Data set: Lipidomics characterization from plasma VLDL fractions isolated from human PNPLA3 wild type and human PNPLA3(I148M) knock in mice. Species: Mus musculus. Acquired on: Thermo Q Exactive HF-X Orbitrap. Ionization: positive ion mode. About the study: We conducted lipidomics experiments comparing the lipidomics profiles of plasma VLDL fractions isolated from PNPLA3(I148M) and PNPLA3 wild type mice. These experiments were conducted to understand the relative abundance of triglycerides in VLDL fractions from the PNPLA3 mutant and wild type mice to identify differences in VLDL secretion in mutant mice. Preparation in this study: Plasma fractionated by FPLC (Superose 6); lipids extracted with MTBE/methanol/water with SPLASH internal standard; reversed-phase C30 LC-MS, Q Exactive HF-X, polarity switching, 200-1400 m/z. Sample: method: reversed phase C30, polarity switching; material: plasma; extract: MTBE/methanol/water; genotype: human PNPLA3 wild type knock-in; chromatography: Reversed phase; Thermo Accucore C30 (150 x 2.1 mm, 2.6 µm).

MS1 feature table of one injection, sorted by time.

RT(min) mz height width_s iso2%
13.42 266.139 1.1e5 21 -
13.44 381.340 1.2e5 6 -
13.44 271.188 1.2e5 15 -
13.44 270.156 1.1e5 31 -
13.44 265.177 1.1e5 38 -
13.45 329.029 1.3e5 27 -
13.45 245.136 1.3e5 11 -
13.45 243.019 1.0e5 13 -
13.47 239.080 1.4e5 68 -
13.47 293.209 1.2e5 64 -
13.47 240.190 1.1e5 5 -
13.50 546.286 1.1e5 11 -
13.51 733.549 2.4e5 10 -
13.51 796.585 1.7e5 11 -
13.51 307.249 1.2e5 41 -
13.51 570.548 1.1e5 5 -
13.51 215.176 1.1e5 38 -
13.53 477.478 2.7e5 218 -
13.53 710.561 2.6e5 6 -
13.53 364.305 1.2e5 57 -
13.53 251.125 1.1e5 57 -
13.53 724.516 1.1e5 6 -
13.53 306.031 1.0e5 11 -
13.53 331.209 9.8e4 23 -
13.53 381.149 9.6e4 19 -
13.54 353.193 9.9e4 20 -
13.57 668.618 2.0e5 24 -
13.59 241.096 1.1e5 35 -
13.59 335.219 1.0e5 6 -
13.59 337.198 9.8e4 9 -
13.60 780.636 3.1e5 15 -
13.60 302.234 1.2e5 30 -
13.60 208.133 1.0e5 12 -
13.63 293.270 1.1e5 9 -
13.63 294.228 1.1e5 24 -
13.64 339.051 1.0e5 28 -
13.64 414.270 9.8e4 20 -
13.66 275.117 1.7e5 4 -
13.66 335.255 1.1e5 10 -
13.66 254.169 9.5e4 9 -
13.69 275.277 1.3e5 18 -
13.70 337.138 1.3e5 44 -
13.70 251.223 1.2e5 51 -
13.70 256.191 1.0e5 34 -
13.72 536.613 4.0e5 8 -
13.72 768.591 1.6e5 11 -
13.72 724.520 1.0e5 6 -
13.76 772.586 2.4e5 11 -
13.76 704.522 1.2e5 14 -
13.78 222.135 1.2e5 73 -
13.78 432.238 1.1e5 8 -
13.78 353.193 1.1e5 19 -
13.78 510.402 1.0e5 11 -
13.78 307.188 9.6e4 20 -
13.79 366.139 1.3e5 140 -
13.79 240.190 1.1e5 30 -
13.79 227.212 1.1e5 19 -
13.79 393.334 1.1e5 8 -
13.79 478.482 1.0e5 10 -
13.79 268.102 9.9e4 8 -
13.81 794.606 1.3e5 13 -
13.81 496.385 1.2e5 67 -
13.81 409.198 9.9e4 11 -
13.82 801.720 2.0e5 13 -
13.82 241.070 1.2e5 60 -
13.82 546.286 9.8e4 9 -
13.84 730.686 3.5e5 15 -
13.84 293.270 1.3e5 59 -
13.84 341.230 1.1e5 5 -
13.84 309.167 1.1e5 35 -
13.84 253.178 1.1e5 13 -
13.84 249.146 9.5e4 32 -
13.85 658.542 2.3e5 6 -
13.85 716.671 1.9e5 17 -
13.87 262.113 1.7e5 264 -
13.87 356.285 1.4e5 70 -
13.88 321.240 1.1e5 17 -
13.91 715.667 4.4e5 14 -
13.91 429.319 1.1e5 20 -
13.91 407.335 1.0e5 14 -
13.91 211.169 9.6e4 7 -
13.92 693.688 3.9e5 13 -
13.92 245.172 1.6e5 68 -
13.92 378.321 1.2e5 50 -
13.92 270.156 1.2e5 7 -
13.92 271.188 9.8e4 19 -
13.92 605.599 9.4e4 7 -
13.94 356.909 1.4e5 147 -
13.94 203.150 1.2e5 35 -
13.94 271.176 1.1e5 22 -
13.94 233.154 1.1e5 41 -
13.94 295.224 1.1e5 20 -
13.94 210.085 9.5e4 16 -
13.95 629.504 1.4e5 32 -
13.95 321.264 1.1e5 11 -
13.97 261.242 9.6e4 8 -
13.98 204.124 1.1e5 26 -
14.00 518.515 1.2e5 24 -
14.00 645.498 1.1e5 22 -
14.00 263.187 9.4e4 8 -
14.01 691.599 1.2e5 11 -
14.01 264.181 1.1e5 27 -
14.01 381.150 1.0e5 10 -
14.03 604.551 1.4e5 15 -
14.03 392.288 1.2e5 44 -
14.04 294.939 1.4e5 98 -
14.06 226.099 1.4e5 48 -
14.06 372.280 1.0e5 12 -
14.07 790.589 1.6e5 159 -
14.07 339.052 9.4e4 13 -
14.09 381.340 1.2e5 32 -
14.10 276.107 2.2e5 76 -
14.10 506.513 1.2e5 21 -
14.10 430.364 1.2e5 19 -
14.10 494.476 1.1e5 51 -
14.10 235.192 1.1e5 21 -
14.10 321.204 1.0e5 17 -
14.10 201.123 9.7e4 21 -
14.12 576.557 1.2e5 22 -
14.12 740.579 9.7e4 17 -
14.12 409.372 9.3e4 9 -
14.13 319.224 9.8e4 9 -
14.15 227.101 1.2e5 49 -
14.15 240.181 1.1e5 16 -
14.16 782.568 1.7e5 13 -
14.17 546.285 9.6e4 14 -
14.20 487.361 1.3e5 19 -
14.20 270.156 1.1e5 59 -
14.20 293.197 1.0e5 19 -
14.22 353.230 1.2e5 25 -
14.23 340.332 1.0e5 13 -
14.25 443.183 1.6e5 72 -
14.25 792.554 1.3e5 7 -
14.25 268.102 1.2e5 34 -
14.25 748.521 1.1e5 7 -
14.25 335.255 1.0e5 15 -
14.26 393.334 1.2e5 25 -
14.28 634.541 4.4e5 7 -
14.28 381.150 9.7e4 13 -
14.29 836.616 1.3e5 15 -
14.29 287.183 9.8e4 18 -
14.29 271.188 9.8e4 8 -
14.29 645.498 9.6e4 29 -
14.29 265.177 9.6e4 6 -
14.29 321.204 9.4e4 11 -
14.31 414.270 1.1e5 16 -
14.31 246.120 9.6e4 29 -
14.32 537.395 2.3e5 9 -
14.32 532.440 1.8e5 7 -
14.32 251.223 1.4e5 27 -
14.32 211.144 1.0e5 12 -
14.32 476.307 1.0e5 44 -
14.32 225.161 9.4e4 6 -
14.34 295.224 1.3e5 26 -
14.34 307.188 1.1e5 16 -
14.34 302.234 9.8e4 39 -
14.34 786.686 9.6e4 8 -
14.36 207.085 1.5e5 63 -
14.36 364.306 1.2e5 7 -
14.38 559.518 2.3e5 12 -
14.40 266.139 9.8e4 6 -
14.41 832.584 1.3e5 8 -
14.43 595.523 1.2e5 67 -
14.43 263.187 1.1e5 12 -
14.43 240.153 1.0e5 13 -
14.43 217.120 9.8e4 25 -
14.44 537.536 3.1e5 18 -
14.44 430.364 1.3e5 10 -
14.44 277.202 1.3e5 58 -
14.44 294.228 1.0e5 28 -
14.44 665.461 9.6e4 9 -
14.46 291.254 1.2e5 97 -
14.46 240.190 1.2e5 30 -
14.46 668.618 1.1e5 15 -
14.47 1067.944 2.7e5 7 -
14.47 209.165 1.4e5 69 -
14.47 279.157 1.4e5 44 -
14.47 228.146 1.3e5 82 -
14.47 667.663 1.2e5 53 -
14.47 240.171 1.2e5 37 -
14.47 339.051 1.1e5 19 -
14.47 227.212 1.0e5 29 -
14.47 1085.962 9.4e4 5 -
14.49 1068.943 3.9e5 9 -
14.49 245.963 2.5e5 9 -
14.49 246.214 1.7e5 7 -
14.49 245.971 1.6e5 9 -
14.49 665.600 1.4e5 39 -
14.49 1112.966 1.3e5 6 -
14.49 338.217 1.3e5 80 -
14.49 747.524 1.1e5 13 -
14.49 251.710 9.4e4 4 -
14.50 1041.929 3.4e5 9 -
14.50 1158.013 2.4e5 9 -
14.50 275.117 1.5e5 9 -
14.50 546.286 1.4e5 16 -
14.50 246.222 1.2e5 7 -
14.50 251.459 1.1e5 7 -
14.52 998.887 2.4e5 9 -
14.52 1096.971 1.9e5 8 92
